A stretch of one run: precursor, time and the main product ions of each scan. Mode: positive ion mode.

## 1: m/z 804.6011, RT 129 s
133.0857 5
177.1121 4
489.2145 2
531.2729 2
547.3301 14
553.2540 8
569.2265 4
591.3578 6
618.3768 38
630.3743 6
632.3912 16
760.5746 100
804.6002 58

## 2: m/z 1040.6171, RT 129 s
510.3554 100
547.3306 3
553.2554 2
591.3596 2
618.3778 7
632.3887 4
760.5778 18
804.6035 21
1040.6201 14

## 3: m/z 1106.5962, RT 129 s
492.3430 3
510.3538 100
531.2706 4
576.3303 37
618.3744 4
760.5787 12
804.6014 13
1040.6143 16
1106.5953 3

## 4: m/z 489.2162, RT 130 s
147.0202 9
165.0298 4
175.0149 3
177.1122 2
283.1750 38
321.0284 23
377.0912 57
433.1522 33
465.3776 18
482.4040 100
489.2166 36

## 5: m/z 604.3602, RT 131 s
74.0976 5
119.0854 2
147.0191 7
165.0310 8
241.0627 3
283.1746 19
321.0280 43
377.0916 100
381.0896 4
433.1536 55
437.1478 6
465.3773 16
482.3609 9
482.4040 70
489.2160 60
489.3622 19
531.2768 3
604.3622 25

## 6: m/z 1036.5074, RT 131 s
119.0855 3
377.0900 2
397.1998 6
411.1797 3
482.4051 2
489.2164 3
531.2745 100
548.3002 46
604.3607 3
1036.5083 31

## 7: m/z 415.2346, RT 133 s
119.0853 3
133.0856 5
151.0959 3
177.1117 6
195.1221 100
295.1945 3
313.2033 27
331.2142 26
355.2135 4
355.2522 4
373.2256 6
373.2631 5
377.3259 52
394.3509 24

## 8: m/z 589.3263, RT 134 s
59.0631 16
119.0859 1
263.1273 2
307.1176 1
397.2001 2
411.1787 1
531.2726 14
576.3309 19
587.4407 1
589.3264 100

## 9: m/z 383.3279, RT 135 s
119.0841 6
147.1188 3
295.1939 4
313.2067 22
331.2132 20
355.2805 100
373.2625 9
383.3312 11

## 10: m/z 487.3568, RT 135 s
313.2040 3
331.2188 3
355.2812 24
373.2653 2
383.1989 7
383.3322 4
399.3079 100
487.3599 18

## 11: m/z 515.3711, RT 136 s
184.0725 21
185.0761 7
247.1636 2
265.1794 2
355.2807 11
379.0996 3
383.1949 3
399.3079 45
435.1566 3
455.1362 15
487.2334 4
487.3589 20
491.2220 3
493.3491 7
508.3734 28
510.3492 5
511.1974 35
511.3565 100
515.3714 6

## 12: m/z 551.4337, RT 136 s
119.0856 18
120.0875 7
133.0651 12
184.0747 3
235.1466 4
263.1292 6
307.1195 4
313.2047 3
331.2162 5
397.2006 7
399.3066 16
411.1788 5
455.1312 5
487.3578 8
508.3748 9
511.2035 17
511.3595 31
515.3735 4
531.2741 100
531.3885 9
534.2829 16
551.4400 3

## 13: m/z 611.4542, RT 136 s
235.1457 3
263.1256 4
307.1192 3
313.2045 16
331.2163 14
355.2797 4
397.2021 7
399.3103 15
411.1851 5
455.1387 4
487.3607 7
508.3737 11
511.1993 14
511.3568 29
515.3838 7
531.2729 100
531.3722 9
534.2831 22
551.3171 3
551.4373 19
576.4724 6
594.4811 5

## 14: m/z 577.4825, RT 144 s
119.0852 13
120.0880 4
133.0642 5
263.1284 11
307.1198 4
339.2211 3
397.2001 12
411.1805 6
531.2732 100
532.2795 19
540.4471 7
548.3031 5
548.3574 3
559.4732 4
577.4818 12

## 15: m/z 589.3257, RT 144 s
59.0628 23
263.1276 5
264.1304 2
307.1162 2
339.2208 4
397.2018 8
398.2077 3
411.1817 4
412.1796 2
523.4409 2
531.2729 64
532.2774 29
540.4484 6
541.4553 2
548.3063 2
559.4763 5
576.3319 35
576.4724 1
577.3347 33
577.4812 16
587.5464 2
589.3264 100

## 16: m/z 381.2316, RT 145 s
220.1232 7
235.1460 2
321.2089 15
331.1458 11
339.2185 100
353.2380 5
357.2305 13

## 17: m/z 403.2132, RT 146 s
208.1334 2
220.1214 5
321.2085 12
331.1457 5
339.2199 100
353.2379 6
357.2300 17
362.2373 4
379.2522 4
380.2532 2
381.2242 5
381.2657 40
381.2943 4
382.2807 3
399.2811 3
403.2173 14

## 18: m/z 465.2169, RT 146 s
131.0871 5
220.1261 14
235.1476 29
237.1633 7
313.1308 5
321.2095 10
331.1451 37
339.2193 100
357.2291 14
361.2033 5
362.2319 9
379.2384 5
381.2272 5
381.2683 76
382.2622 5
399.2761 10
403.2125 30
403.2921 9
403.3519 9
441.2888 5
441.3268 10
463.2608 6

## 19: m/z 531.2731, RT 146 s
119.0853 13
124.9997 3
133.0647 3
184.0734 55
341.3055 3
472.3091 2
506.3601 16
524.3707 100
531.2737 13

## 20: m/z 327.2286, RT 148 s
53.0390 10
59.0624 7
149.0196 3
300.2894 49
302.0413 4
321.1627 4
321.2170 57
327.2261 100

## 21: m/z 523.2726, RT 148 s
133.0849 7
177.1111 5
184.0721 3
239.1493 2
283.1743 72
327.2267 3
403.2145 3
457.3475 14
479.3936 18
496.3386 7
496.4179 100
523.2703 3

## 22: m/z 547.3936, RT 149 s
104.1071 10
105.1109 2
146.9803 7
283.1740 26
342.3069 7
457.3491 9
479.3922 12
487.2779 14
488.2812 98
496.3380 4
496.4194 70
523.2742 3
523.3546 4
524.3692 3
545.4016 100

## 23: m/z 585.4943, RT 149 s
133.0853 4
219.1721 5
220.1774 6
221.1810 2
283.1747 3
342.3055 3
371.2266 5
372.2305 7
457.3484 3
487.2752 7
488.2813 42
496.4178 11
503.2480 9
545.3986 20
547.3534 100
547.4205 3
562.3242 52

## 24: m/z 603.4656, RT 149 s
133.0867 3
219.1737 11
220.1763 12
221.1825 5
321.2041 4
339.2191 16
371.2232 8
372.2311 9
487.2776 8
488.2800 47
496.4156 13
503.2592 5
545.4016 13
546.3514 3
547.3552 100
547.4122 3
562.3255 52
562.3802 4
568.4542 5
585.3856 11
585.4739 53
603.4614 14

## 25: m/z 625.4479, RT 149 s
279.2311 42
297.2401 13
315.2507 16
339.2200 15
391.3553 14
405.3713 10
435.3456 18
488.2834 28
496.4145 9
524.3720 11
525.3729 9
545.4089 9
547.3527 75
559.4706 45
562.3239 33
577.4788 100
585.4771 44
595.4916 47
603.4598 30
612.4224 15
612.5120 16
625.4453 20

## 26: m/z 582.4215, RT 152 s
184.0726 12
341.3040 5
487.2773 67
506.3576 5
524.3695 94
546.3512 100
582.4207 10

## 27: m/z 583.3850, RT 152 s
219.1741 100
524.3698 10
525.3722 5
546.3509 2
583.3846 55

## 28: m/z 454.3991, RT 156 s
133.0852 9
134.0865 20
149.0218 100
151.1016 19
167.0317 4
191.0731 11
195.1219 14
209.0815 6
239.1508 9
240.1493 29
241.1544 18
454.3970 60

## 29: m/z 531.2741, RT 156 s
117.0692 2
119.0855 100
133.0647 19
135.0807 2
149.0230 2
235.1478 4
241.1564 2
243.0999 2
263.1276 8
307.1173 5
341.3042 9
397.1978 7
411.1795 5
437.3739 2
454.3965 5
464.3106 3
482.3252 11
531.2735 67

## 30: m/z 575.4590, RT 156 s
119.0862 14
133.0646 11
235.1477 3
240.1532 2
263.1284 9
307.1151 4
341.3061 8
397.2005 9
411.1814 8
421.2764 3
437.3671 2
454.4028 4
464.3134 5
482.3241 15
529.5615 3
531.2722 100
575.4652 3

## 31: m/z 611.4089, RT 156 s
391.3168 3
397.2002 9
482.3259 3
531.2760 100
562.4832 4
597.4472 53
611.4082 12

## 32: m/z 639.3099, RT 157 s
337.0239 11
393.0862 9
469.1156 6
525.1797 30
581.2429 81
582.2455 2
583.2478 7
637.3055 100
639.3113 26

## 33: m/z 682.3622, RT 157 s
525.1802 1
581.2422 7
637.3050 15
639.3130 1
659.2867 32
675.2599 10
680.1919 1
682.3627 100

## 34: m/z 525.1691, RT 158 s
104.1077 11
105.1112 3
125.0004 6
177.1117 4
184.0733 100
185.0757 24
195.1225 57
342.3062 3
354.3348 3
391.3413 47
408.3676 33
413.2700 3
413.3238 80
436.3994 17
436.4271 3
507.3637 30

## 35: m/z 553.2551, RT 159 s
184.0726 17
185.0769 4
195.1221 3
391.3407 7
408.3680 4
413.3231 11
436.3966 2
507.3632 7
524.3712 3
525.1819 2
525.3738 100
553.2554 60

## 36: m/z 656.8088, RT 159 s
337.0229 2
413.3213 2
507.3609 3
525.1782 4
525.3723 33
526.1829 4
527.1838 8
553.2546 50
581.2418 16
582.2435 10
583.2471 36
584.2493 8
637.3040 48
638.3072 8
639.3107 100
640.3122 27
654.3296 7

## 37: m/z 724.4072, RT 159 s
88.1133 24
337.0220 1
393.0848 1
525.1804 2
525.3732 2
526.1831 1
527.1864 3
553.2545 3
581.2413 6
582.2453 3
583.2463 13
584.2487 3
637.3026 15
638.3077 2
639.3099 23
640.3146 7
654.3269 2
656.3362 2
657.3384 1
659.2859 21
660.2879 3
724.4097 100

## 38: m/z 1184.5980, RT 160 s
119.0854 2
397.2002 4
531.2745 100
548.3001 13
637.3032 5
724.4100 19
1184.5989 40

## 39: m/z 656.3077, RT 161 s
526.1831 3
527.1858 5
582.2458 8
583.2491 32
637.3028 3
638.3081 5
639.3103 100

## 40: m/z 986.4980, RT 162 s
526.1830 3
527.1857 6
581.2415 12
582.2439 9
583.2472 27
637.3044 100
638.3062 19
639.3094 53
654.3301 23
655.3337 4
656.3365 7
659.2861 5
682.3625 99
683.3659 14

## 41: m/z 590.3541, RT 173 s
59.0626 100
60.0656 8
119.0852 20
133.0641 5
263.1268 10
307.1177 3
397.1994 10
411.1787 5
531.2720 85
555.4359 3
573.4464 4
588.4446 3

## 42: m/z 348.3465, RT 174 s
57.0724 31
71.0882 15
81.0670 12
95.0847 17
239.2299 34
313.2773 100
331.2839 24

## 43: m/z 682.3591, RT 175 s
299.2582 5
317.2677 4
339.2511 16
411.1832 2
531.2747 26
553.2559 8
576.3176 4
576.3387 8
579.4938 2
581.2418 12
589.3268 23
614.5289 3
618.3749 23
618.4695 5
619.3805 14
619.4902 100
637.3024 23
682.3602 23

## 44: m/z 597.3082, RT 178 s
59.0626 14
250.9743 1
263.2354 2
279.2280 1
281.2461 3
293.0201 2
299.2566 4
317.2683 3
319.2214 1
335.0658 1
379.2807 57
403.2138 1
455.1335 4
526.4722 2
537.2762 4
544.4837 5
561.4877 3
562.4878 15
579.4391 1
579.4937 6
580.5026 3
597.3072 100

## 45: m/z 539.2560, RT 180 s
131.0866 3
159.0799 25
175.0151 4
184.0721 17
185.0755 5
231.0794 3
253.1221 3
383.3311 100
483.1900 4
521.3795 3
539.2532 34

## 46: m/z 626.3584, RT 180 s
88.1129 16
159.0799 15
167.0701 6
175.0138 3
184.0724 15
185.0767 4
231.0790 5
235.0704 3
356.3207 2
383.3299 84
384.1602 4
433.3716 9
483.1990 11
504.4055 3
521.3804 11
522.4172 4
538.3945 4
539.2565 53
539.3234 4
539.3890 97
609.3987 15
626.3571 100

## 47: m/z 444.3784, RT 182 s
59.0627 100
149.0223 3
173.1312 5
175.1488 3
180.1725 3
228.1948 6
229.2043 3
236.1617 12
244.1909 6
250.1776 17
266.1730 10
312.2989 7
362.3163 3
391.2813 2
408.3113 18
431.3847 35
444.3819 18

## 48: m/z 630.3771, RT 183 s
223.0620 6
263.1273 4
285.0090 3
299.0603 5
355.0700 11
371.1005 18
397.2007 4
411.1813 3
420.1854 2
431.3847 2
510.3901 4
531.2722 55
538.3831 6
553.2529 2
554.1812 3
554.2586 100
630.3721 3

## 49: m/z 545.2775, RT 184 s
119.0850 11
133.0646 11
135.0795 2
183.0400 2
228.1947 2
229.0025 2
235.1477 3
243.1007 3
263.1275 12
307.1178 4
397.1997 9
411.1774 7
435.1653 7
529.6025 2
531.2723 100
531.3192 2

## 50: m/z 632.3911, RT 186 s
102.1276 4
161.1333 3
263.1277 6
307.1184 3
397.1986 7
411.1789 6
531.2731 100
553.2550 24
569.2324 4
573.3226 3
576.3276 32
589.3266 78
618.1901 7
618.3328 7
618.3773 35
618.4730 23

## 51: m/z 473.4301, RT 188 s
88.1122 3
239.1448 2
252.1331 2
341.2350 22
359.2443 13
367.2807 100
383.2829 10
401.2907 7
407.3382 3
424.2489 3
424.2833 9
424.3295 2
424.3586 2
443.3391 4
473.4326 2

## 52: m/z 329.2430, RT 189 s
83.0944 5
152.0595 16
161.0667 7
245.1800 8
327.0817 19
327.2561 7
327.2855 35
327.2936 18
327.3153 5
329.2420 100

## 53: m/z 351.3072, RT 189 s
99.0623 1
133.0705 3
151.1498 1
153.0659 2
168.0555 2
173.1268 2
226.1825 3
253.2470 4
271.2609 8
327.0718 7
327.2881 41
329.1218 1
329.2421 39
345.2133 1
345.2968 4
351.3077 100

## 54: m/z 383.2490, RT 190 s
253.2528 15
271.2639 4
313.3087 3
323.2255 5
327.2022 2
327.2874 100
329.2430 7
331.3216 2
341.2359 35
345.3000 43
351.3072 41
359.2448 22
362.3257 5
383.2518 17

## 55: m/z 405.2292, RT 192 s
149.0230 100
167.0336 15
191.0678 6
279.1667 3
302.3071 6
341.2358 14
359.2493 10
383.2819 5
391.2823 10
405.2280 3

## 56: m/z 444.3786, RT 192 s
59.0629 35
149.0216 21
206.1505 8
236.1615 21
250.1767 41
266.1772 13
301.1384 11
327.2247 11
341.2356 100
342.2451 18
345.2289 28
359.2468 56
360.2460 8
362.3108 8
383.2463 18
383.2811 30
391.2804 13
401.2600 11
401.2910 13
408.3089 37
413.2674 70
444.3792 12

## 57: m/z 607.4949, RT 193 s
219.1739 30
220.1776 35
221.1803 15
250.1785 5
341.2377 18
342.2469 4
359.2479 6
383.2858 9
401.2928 9
408.3100 8
413.2659 12
443.2726 7
443.3333 9
532.2729 5
546.4950 4
559.4756 8
577.3669 4
577.4753 13
582.3881 5
599.4080 25
599.4639 100
607.5023 6

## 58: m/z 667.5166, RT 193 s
219.1754 16
220.1770 21
221.1823 10
327.2188 12
341.2339 29
345.2313 13
359.2452 19
383.2536 12
383.2829 12
401.2949 11
408.3057 9
413.2687 16
443.3327 11
444.3846 6
546.4954 7
559.4698 12
599.4106 27
599.4606 100
607.3425 6
607.4991 34
638.4236 29
667.5168 89

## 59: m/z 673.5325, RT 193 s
219.1732 11
220.1767 13
327.2216 16
329.2419 64
341.2350 34
345.2306 10
359.2450 17
367.2823 17
383.2816 13
401.2603 6
401.2909 8
408.3021 6
413.2685 10
443.3406 10
559.4661 9
577.4830 9
599.4134 14
599.4664 68
607.4921 35
638.4264 25
667.5170 100
673.5377 40

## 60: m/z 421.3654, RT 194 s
59.0624 5
123.0763 14
358.3068 6
421.3707 100

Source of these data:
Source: Homo sapiens
Study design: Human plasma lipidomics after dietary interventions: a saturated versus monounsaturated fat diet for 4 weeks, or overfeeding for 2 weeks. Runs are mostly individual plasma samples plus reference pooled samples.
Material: plasma
Data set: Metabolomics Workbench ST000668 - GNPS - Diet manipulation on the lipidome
